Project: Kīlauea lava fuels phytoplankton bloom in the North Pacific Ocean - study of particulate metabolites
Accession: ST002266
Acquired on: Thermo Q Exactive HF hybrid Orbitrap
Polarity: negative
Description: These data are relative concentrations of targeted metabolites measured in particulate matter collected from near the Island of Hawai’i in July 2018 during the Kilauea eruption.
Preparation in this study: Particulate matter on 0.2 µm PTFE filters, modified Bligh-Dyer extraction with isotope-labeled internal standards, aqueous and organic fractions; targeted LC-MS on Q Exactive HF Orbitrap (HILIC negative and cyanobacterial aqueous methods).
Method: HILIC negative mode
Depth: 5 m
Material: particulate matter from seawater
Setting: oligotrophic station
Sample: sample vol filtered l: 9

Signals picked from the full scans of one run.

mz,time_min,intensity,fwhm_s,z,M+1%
107.0352,7.67,2.9e5,10,-,-
254.8818,7.67,6.8e4,6,-,-
96.9686,7.68,8.0e4,13,-,-
266.0897,7.68,7.1e4,9,-,-
192.9109,7.70,7.3e4,17,-,-
84.0079,7.71,9.9e4,36,-,-
109.0049,7.73,2.7e5,10,-,-
78.9657,7.73,1.9e5,86,-,-
562.8746,7.73,1.9e5,19,-,-
272.8836,7.73,1.1e5,42,-,-
428.8374,7.73,7.7e4,7,-,-
129.0911,7.73,7.3e4,10,-,-
118.9258,7.73,7.0e4,8,-,-
240.8707,7.75,1.0e5,18,-,-
109.0397,7.76,1.8e5,12,-,-
91.0290,7.76,1.4e5,10,-,-
137.9396,7.78,9.2e4,24,-,-
265.1481,7.78,7.6e4,13,-,-
140.9646,7.78,7.2e4,23,-,-
411.0901,7.78,7.2e4,7,-,-
310.9025,7.79,1.2e5,41,-,-
228.0700,7.79,1.2e5,20,-,-
312.9821,7.79,9.1e4,6,-,-
338.9098,7.79,8.8e4,24,-,-
61.0169,7.81,2.7e5,16,-,-
60.9664,7.81,1.5e5,16,-,-
112.9982,7.81,7.4e4,11,-,-
61.0359,7.83,1.9e5,25,-,-
292.8918,7.83,1.5e5,43,-,-
227.7177,7.83,1.4e5,4,-,-
140.0708,7.83,1.3e5,40,-,-
377.1425,7.83,8.6e4,17,-,-
150.9372,7.83,7.1e4,6,-,-
87.0075,7.83,6.0e4,12,-,-
155.0011,7.84,2.1e5,12,-,-
348.8699,7.84,1.7e5,55,-,-
95.9750,7.86,9.5e4,17,-,-
115.0754,7.87,2.2e5,137,-,-
184.0068,7.87,8.0e4,6,-,-
227.7147,7.89,1.5e5,20,-,-
117.0397,7.89,1.0e5,42,-,-
203.0824,7.90,1.0e5,17,-,-
190.9744,7.90,8.1e4,12,-,-
211.2817,7.90,6.7e4,11,-,-
210.9315,7.92,1.6e5,40,-,-
60.9740,7.92,1.4e5,82,-,-
267.0739,7.94,1.6e5,20,-,-
298.9569,7.94,9.4e4,6,-,-
376.9346,7.95,7.6e4,10,-,-
138.0188,7.97,7.5e4,6,-,-
184.0071,7.97,6.5e4,4,-,-
61.0091,7.98,1.3e5,14,-,-
311.1689,7.98,7.9e4,16,-,-
206.9524,7.98,5.8e4,6,-,-
116.9490,8.00,7.8e4,14,-,-
136.9358,8.00,7.3e4,15,-,-
152.9703,8.00,6.7e4,13,-,-
107.9334,8.00,6.1e4,6,-,-
60.9568,8.01,2.1e5,23,-,-
136.0394,8.01,1.1e5,16,-,-
148.9610,8.03,1.6e5,48,-,-
105.9349,8.03,1.3e5,22,-,-
127.8963,8.03,8.2e4,18,-,-
118.9258,8.03,6.0e4,8,-,-
61.0270,8.06,2.2e5,36,-,-
268.0714,8.06,1.8e5,38,-,-
136.9570,8.06,9.0e4,6,-,-
150.9372,8.06,8.2e4,11,-,-
336.3280,8.06,6.9e4,6,-,-
167.0534,8.06,6.5e4,9,-,-
265.1483,8.07,6.7e4,15,-,-
60.9800,8.09,1.0e5,6,-,-
60.9669,8.10,1.1e5,6,-,-
426.8392,8.10,8.3e4,7,-,-
109.0397,8.12,2.2e5,7,-,-
174.9615,8.12,6.5e4,9,-,-
96.9837,8.15,1.7e5,8,-,-
192.9108,8.15,8.2e4,14,-,-
140.9646,8.15,7.8e4,11,-,-
84.0079,8.15,7.3e4,16,-,-
148.1123,8.15,5.2e4,5,-,-
102.0549,8.17,1.6e5,49,-,-
345.1307,8.18,1.4e5,17,-,-
136.9358,8.18,1.0e5,7,-,-
116.9489,8.21,6.7e4,11,-,-
242.0786,8.23,1.4e5,12,-,-
61.0358,8.23,1.1e5,13,-,-
133.9842,8.23,1.0e5,32,-,-
138.0188,8.23,7.7e4,23,-,-
60.9798,8.24,9.4e4,7,-,-
92.0494,8.26,2.5e5,24,-,-
227.7179,8.26,1.4e5,22,-,-
157.0069,8.26,1.3e5,6,-,-
178.0365,8.26,1.2e5,13,-,-
95.0240,8.26,9.4e4,6,-,-
98.0236,8.26,8.7e4,29,-,-
92.0242,8.26,8.0e4,7,-,-
137.0266,8.26,5.9e4,10,-,-
141.0005,8.27,2.2e5,17,-,-
171.1383,8.27,9.8e4,37,-,-
